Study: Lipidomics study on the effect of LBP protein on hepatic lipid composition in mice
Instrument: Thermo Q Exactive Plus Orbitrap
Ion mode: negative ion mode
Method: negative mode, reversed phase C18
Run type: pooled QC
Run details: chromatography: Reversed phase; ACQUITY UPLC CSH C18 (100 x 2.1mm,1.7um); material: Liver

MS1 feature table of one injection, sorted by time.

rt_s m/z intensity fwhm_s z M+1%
536 780.4741 3.3e5 7 - -
536 390.8676 2.9e5 7 - -
536 232.9298 1.8e5 11 - -
536 215.0906 1.8e5 12 - -
536 491.3562 1.6e5 38 - -
536 230.0268 1.2e5 13 - -
538 732.4942 4.4e5 7 - -
538 822.5303 3.5e5 9 - -
539 1494.0450 5.7e5 5 - -
542 827.4666 7.0e5 6 - -
542 953.5321 5.9e5 12 1 64
543 206.8958 9.0e5 8 - -
543 1772.0931 6.9e5 5 - -
543 207.1407 4.3e5 8 - -
547 1634.1269 6.3e5 5 - -
547 746.5087 6.0e5 5 - -
547 261.1324 3.6e5 171 - -
548 721.4989 6.9e5 5 1 52
548 213.3936 5.2e5 7 - -
550 213.1427 9.6e5 7 - -
550 720.4934 5.2e5 5 - -
550 726.5036 4.4e5 7 - -
551 699.4927 5.3e5 8 - -
551 299.2571 2.1e5 60 - -
552 1611.1327 7.4e5 5 - -
552 293.1740 2.2e5 7 - -
553 301.5390 7.6e5 21 - -
553 202.6309 6.8e5 8 - -
553 792.5267 6.5e5 13 - -
553 1585.1128 5.1e5 11 - -
553 1619.1017 4.9e5 7 1 111
553 202.8820 3.3e5 8 - -
553 202.6368 3.1e5 9 - -
553 215.3865 2.8e5 5 - -
553 1505.0730 2.5e5 5 - -
555 580.4918 7.7e5 6 - -
555 802.9628 7.5e5 8 - -
555 202.8871 2.9e5 8 - -
555 932.5161 2.7e5 8 - -
555 819.5427 2.4e5 9 - -
556 803.6299 9.2e5 6 - -
556 1628.0982 4.5e5 6 - -
556 485.3450 3.3e5 36 - -
556 216.0052 3.3e5 28 - -
557 948.4890 2.8e5 8 - -
557 471.3295 2.1e5 72 - -
559 249.9761 4.1e5 4 - -
559 217.0125 3.0e5 59 - -
560 873.5446 8.4e5 8 - -
560 768.5504 6.0e5 5 - -
560 207.3936 5.3e5 7 - -
560 207.1489 5.1e5 5 - -
561 792.5504 4.8e5 7 - -
561 291.0391 2.3e5 52 - -
563 752.5196 4.0e5 8 - -
563 925.4381 2.5e5 5 - -
563 247.1168 2.0e5 47 - -
564 836.5757 8.0e5 7 1 61
564 1499.9954 5.6e5 5 1 50
564 868.4622 4.4e5 5 1 56
564 884.4320 3.6e5 5 - -
564 201.0749 1.3e5 10 - -
565 233.1011 2.2e5 20 - -
565 229.1061 1.3e5 10 - -
567 777.5202 5.0e5 5 - -
567 561.4858 3.6e5 11 - -
568 862.5907 7.7e5 6 - -
568 316.7368 5.8e5 7 - -
568 213.1485 1.8e5 13 - -
568 241.1062 1.3e5 10 - -
569 231.9297 8.9e5 11 - -
569 1572.0906 8.1e5 6 1 79
569 761.5780 7.5e5 5 1 47
569 848.5390 7.5e5 8 1 68
569 557.4546 5.1e5 23 - -
569 894.4746 3.7e5 6 - -
569 1552.0265 3.7e5 8 - -
569 318.7352 2.0e5 10 - -
569 303.2309 1.3e5 44 - -
571 955.5490 6.1e5 7 - -
571 222.1409 5.6e5 5 - -
571 920.5590 5.2e5 8 1 36
571 221.8969 5.0e5 5 - -
571 213.1429 2.5e5 7 - -
571 207.0645 1.1e5 25 - -
572 1671.1327 6.2e5 5 - -
572 818.5433 3.8e5 7 - -
572 820.5446 2.0e5 16 - -
572 327.2154 1.6e5 44 - -
573 768.5511 1.0e6 5 1 44
573 207.3935 8.1e5 7 - -
573 207.1490 7.1e5 7 - -
573 801.5595 4.8e5 8 - -
573 301.5456 4.7e5 11 - -
573 207.3998 4.0e5 7 - -
573 728.5196 2.7e5 7 - -
573 881.5955 1.7e5 10 - -
573 298.2448 1.5e5 38 - -
575 287.2208 1.2e5 38 - -
576 224.8017 6.5e5 7 - -
576 249.9762 6.1e5 5 - -
576 235.9242 5.8e5 5 - -
576 1463.0210 3.8e5 5 - -
576 844.4618 2.8e5 7 - -
576 1481.0325 2.7e5 9 - -
576 339.2516 1.2e5 15 - -
578 1524.0917 7.2e5 8 1 75
578 814.4971 3.5e5 7 1 59
578 836.5767 1.8e5 9 - -
578 213.6527 1.4e5 7 - -
578 270.2138 1.0e5 16 - -
579 1456.0296 6.3e5 7 1 92
579 908.5584 4.5e5 7 1 55
579 1452.8492 3.9e5 8 1 85
579 844.5064 3.5e5 5 - -
579 213.6468 2.3e5 7 - -
579 844.5545 1.4e5 9 - -
579 443.2985 9.8e4 34 - -
580 1550.1061 5.1e5 7 1 84
580 871.5661 4.8e5 6 1 72
580 1536.0909 2.7e5 4 - -
580 362.8731 1.9e5 17 - -
580 211.1320 1.5e5 30 - -
580 868.4297 1.1e5 5 - -
580 211.0958 8.8e4 31 - -
581 866.5872 9.6e5 8 1 55
581 1426.8334 6.4e5 6 1 81
581 600.5175 4.2e5 11 1 53
581 927.4521 2.2e5 5 - -
581 682.4241 1.9e5 8 - -
581 341.2310 1.8e5 43 - -
581 1512.0852 1.5e5 5 1 121
581 762.5641 1.0e5 12 - -
583 876.4938 9.9e5 7 1 51
583 870.4761 5.6e5 7 1 43
583 1504.0275 4.1e5 7 1 78
583 886.4499 4.0e5 9 1 41
583 838.4877 2.9e5 7 - -
583 824.4802 1.8e5 8 1 62
583 535.4697 1.7e5 17 - -
583 214.9958 1.6e5 16 - -
583 840.5126 1.6e5 9 - -
583 938.4649 1.6e5 10 - -
583 954.4370 1.5e5 8 - -
583 327.2308 1.1e5 31 - -
583 255.1583 1.0e5 15 - -
583 257.1375 9.4e4 28 - -
583 325.1998 8.6e4 31 - -
584 561.4855 9.0e5 36 1 47
584 650.3981 9.0e5 5 1 27
584 761.5298 8.3e5 7 - -
584 585.4818 4.6e5 5 1 39
584 798.4754 2.3e5 11 1 45
584 859.5249 2.2e5 8 - -
584 944.4820 1.9e5 7 - -
584 661.4770 1.3e5 5 - -
584 590.4886 1.2e5 8 - -
584 583.4687 9.7e4 10 - -
584 239.0905 8.9e4 26 - -
584 329.2314 8.3e4 11 - -
585 910.4476 2.9e5 7 1 42
585 318.7348 2.9e5 12 - -
585 894.5403 1.8e5 7 - -
585 830.4907 1.4e5 11 1 59
585 807.4964 1.4e5 11 - -
585 856.5034 1.3e5 10 1 80
585 230.9539 1.2e5 5 - -
585 938.5328 1.2e5 5 - -
585 1529.0308 1.1e5 8 - -
585 390.8680 1.0e5 18 - -
585 763.5669 9.2e4 5 - -
585 920.5568 9.2e4 5 - -
587 799.5452 9.4e5 5 1 49
587 900.4936 8.1e5 7 1 47
587 265.1461 7.2e5 16 1 9
587 316.7367 7.0e5 13 - -
587 870.5427 4.4e5 8 1 51
587 349.8723 4.1e5 26 - -
587 786.5619 4.1e5 7 - -
587 226.7992 3.4e5 12 - -
587 672.5208 2.3e5 15 1 44
587 256.9531 2.2e5 11 - -
587 968.4820 1.8e5 5 - -
587 848.4816 1.7e5 6 1 66
587 1478.8623 1.6e5 7 1 91
587 877.5710 1.6e5 7 - -
587 491.3562 1.6e5 39 - -
587 822.4773 1.4e5 5 - -
587 227.0905 8.8e4 16 - -
588 824.5407 9.4e5 9 1 53
588 875.5616 7.0e5 7 - -
588 906.5791 5.3e5 6 - -
588 894.4772 3.0e5 8 - -
588 1530.0450 2.7e5 6 1 76
588 964.5473 2.7e5 7 1 39
588 687.4923 2.6e5 7 1 56
588 820.5071 2.3e5 5 - -
588 239.9011 8.8e4 5 - -
590 598.5019 5.6e5 7 1 47
590 560.4741 3.3e5 11 - -
590 868.6021 3.0e5 7 1 51
590 1536.0934 2.6e5 4 - -
590 737.5092 2.2e5 5 - -
590 1452.8472 1.9e5 7 - -
590 952.5432 1.7e5 7 - -
590 806.5422 1.1e5 7 - -
590 243.1583 9.9e4 28 - -
591 955.5493 3.5e5 9 1 65
591 864.6077 2.6e5 11 1 55
591 204.1430 1.6e5 7 - -
591 283.2623 1.2e5 31 - -
591 316.2551 1.0e5 32 - -
592 1598.1068 5.5e5 5 1 88
592 221.8900 2.3e5 7 - -
592 215.0197 1.7e5 18 - -
592 952.5870 1.7e5 5 - -
592 895.5763 1.5e5 7 - -
592 222.1412 1.2e5 5 - -
592 202.0126 8.3e4 16 - -
594 219.8974 9.9e5 7 - -
594 219.6534 8.6e5 7 - -
594 1574.1072 5.7e5 7 1 88
594 219.9043 4.8e5 7 - -
594 879.5090 3.7e5 5 - -
594 1688.1713 3.1e5 5 - -
594 1722.1539 2.9e5 5 - -
594 1024.5192 2.5e5 12 1 76
594 879.0717 1.7e5 7 - -
594 1690.1813 1.1e5 5 - -
594 219.0855 9.1e4 25 - -
595 868.5583 5.4e5 9 1 73
595 702.5404 3.4e5 5 - -
595 1008.5455 3.0e5 9 1 69
595 1662.1586 2.2e5 8 1 111
595 1780.1600 1.8e5 5 1 121
595 992.5661 1.5e5 7 - -
595 221.8966 1.0e5 7 - -
595 312.2241 9.0e4 16 - -
595 213.0133 9.0e4 11 - -
596 1556.0973 8.0e5 5 1 106
596 1014.5615 4.1e5 11 1 68
596 930.5494 2.6e5 9 1 66
596 854.6361 1.2e5 18 - -
596 267.1948 1.0e5 22 - -
596 215.0660 8.7e4 24 - -
598 702.5045 9.1e5 7 1 38
598 858.5228 4.4e5 8 1 42
598 897.5610 2.1e5 4 - -
598 844.5945 1.7e5 12 - -
598 672.4939 1.7e5 4 - -
598 1602.1266 1.7e5 8 - -
599 858.4829 3.3e5 5 - -
600 265.1460 7.0e5 7 - -
600 316.7369 4.1e5 8 - -
600 888.4930 3.7e5 5 - -
600 902.5084 2.7e5 5 - -
600 362.8729 1.3e5 9 - -
600 377.2705 9.5e4 8 - -
602 814.5923 4.9e5 7 1 66
602 223.0264 4.1e5 5 - -
602 239.0578 3.6e5 5 - -
602 313.0763 3.1e5 5 - -
602 860.5352 2.1e5 7 - -
602 1613.1462 1.6e5 5 - -
602 876.5680 1.2e5 9 - -
603 914.5306 8.1e5 7 1 47
603 862.5554 7.2e5 9 - -
603 908.5123 4.4e5 7 - -
603 509.4543 4.4e5 7 1 33
603 924.4861 3.7e5 7 - -
603 830.5216 2.8e5 7 - -
603 1482.0827 2.2e5 5 - -
603 221.0228 1.6e5 20 - -
603 1500.0920 1.5e5 8 - -
603 894.5402 1.3e5 5 - -
603 800.5411 1.2e5 7 - -
603 236.1033 9.5e4 12 - -
603 314.2398 9.4e4 20 - -
603 255.1582 8.7e4 12 - -
604 718.5349 5.7e5 8 1 55
604 901.5765 5.0e5 7 1 58
604 701.5083 3.5e5 9 - -
604 1582.1092 1.8e5 8 - -
604 227.1270 1.1e5 39 - -
604 242.1744 9.2e4 11 - -
606 866.5866 3.0e5 8 - -
606 713.5090 2.2e5 7 - -
606 204.0283 1.0e5 35 - -
606 207.0643 9.8e4 7 - -
606 563.4927 8.9e4 9 - -
607 818.5652 8.1e5 7 1 62
607 940.5475 3.9e5 4 - -
607 950.5023 2.2e5 8 - -
607 241.1426 9.7e4 23 - -
608 206.9708 6.1e5 31 - -
608 934.5280 4.9e5 8 - -
608 1632.1327 3.6e5 7 1 139
608 821.5622 2.7e5 7 - -
608 856.5380 2.6e5 7 - -
608 215.0201 1.9e5 8 - -
608 797.5432 1.1e5 5 - -
610 794.5435 8.1e5 7 1 43
610 301.5385 4.1e5 9 - -
610 500.3643 2.6e5 31 - -
611 805.6633 9.3e5 8 - -
611 201.3995 9.2e5 7 - -
611 760.5250 7.1e5 5 1 54
611 751.5428 6.0e5 7 - -
611 805.1646 2.6e5 7 - -
614 928.5859 6.0e5 5 - -
615 213.9040 7.6e5 6 - -
615 301.5458 6.0e5 5 - -
615 844.5589 4.4e5 10 - -
615 890.5798 3.4e5 11 - -
617 1640.1757 8.1e5 8 1 107
617 1576.1207 6.0e5 7 1 91
617 233.1528 3.0e5 69 - -
618 801.6078 4.1e5 7 1 45
619 827.6235 5.1e5 7 1 59
619 827.5605 2.8e5 15 - -
619 984.5433 2.2e5 8 - -
619 562.4886 2.2e5 15 - -
619 722.5088 2.1e5 13 - -
621 231.9297 5.1e5 8 - -
621 887.5552 3.0e5 13 - -
621 224.8016 2.9e5 10 - -
621 1472.8751 2.9e5 5 - -
621 727.5240 2.9e5 7 - -
621 829.5752 2.3e5 7 - -
621 812.5381 2.2e5 8 - -
621 739.5054 2.1e5 15 - -
621 845.5627 2.0e5 7 - -
621 852.5697 2.0e5 13 - -
621 715.5072 1.6e5 10 - -
621 287.2209 1.6e5 7 - -
621 226.7992 1.5e5 5 - -
621 537.4853 1.3e5 5 - -
622 700.5258 6.5e5 7 1 58
622 966.5628 6.1e5 7 1 50
622 681.4234 5.4e5 5 - -
622 213.1114 1.3e5 15 - -
622 560.4734 1.2e5 9 - -
623 862.5934 7.1e5 5 - -
623 1590.1566 3.1e5 11 1 87
623 762.5398 2.7e5 5 - -
625 235.9243 2.1e5 16 - -
625 221.0228 1.5e5 12 - -
625 241.1790 9.8e4 7 - -
626 207.9036 9.0e5 7 - -
626 206.9708 6.8e5 16 - -
626 1642.1871 5.1e5 9 1 103
626 831.1484 3.0e5 7 - -
626 847.5747 2.5e5 9 - -
626 726.5388 2.2e5 8 - -
626 233.1011 1.1e5 15 - -
627 1684.1631 4.9e5 9 1 96
627 960.5416 4.1e5 11 1 48
627 901.5832 3.2e5 11 - -
627 944.5664 1.7e5 9 - -
627 314.2394 1.1e5 12 - -
627 227.0907 1.1e5 13 - -
627 257.1375 1.1e5 13 - -
629 820.5567 7.4e5 12 1 50
629 976.5167 3.9e5 11 1 52
629 882.5481 3.0e5 11 1 68
629 914.5461 1.9e5 11 - -
629 309.2050 1.7e5 73 - -
629 341.2309 1.4e5 15 - -
629 204.0283 1.4e5 12 - -
629 213.0748 1.3e5 9 - -
629 243.1218 8.7e4 11 - -
630 754.5344 9.8e5 5 1 42
630 1502.1064 9.7e5 5 1 99
630 774.5413 8.4e5 7 - -
630 230.0268 1.3e5 15 - -
630 491.3567 1.1e5 15 - -
631 608.5221 6.0e5 5 - -
631 814.5566 2.5e5 15 - -
633 736.5276 1.0e6 7 1 52
633 912.4672 5.6e5 12 - -
633 780.5503 5.3e5 5 - -
633 291.0391 2.2e5 20 - -
633 215.0907 1.6e5 20 - -
633 563.5006 1.5e5 13 - -
634 836.5291 9.1e5 13 - -
634 1557.0599 6.0e5 11 1 70
634 953.4714 3.7e5 11 - -
634 777.6085 3.0e5 11 - -
635 383.7709 2.7e5 5 - -
637 864.5054 4.1e5 11 - -
638 1556.0560 7.1e5 12 - -
638 864.6107 3.4e5 11 - -
638 906.6164 2.7e5 8 - -
638 894.4488 2.7e5 8 - -
638 954.4673 2.6e5 8 - -
638 283.2624 1.3e5 36 - -
639 316.7367 6.2e5 8 - -
639 1510.0733 5.8e5 7 1 113
639 896.4947 5.5e5 11 1 68
639 866.6208 3.0e5 5 - -
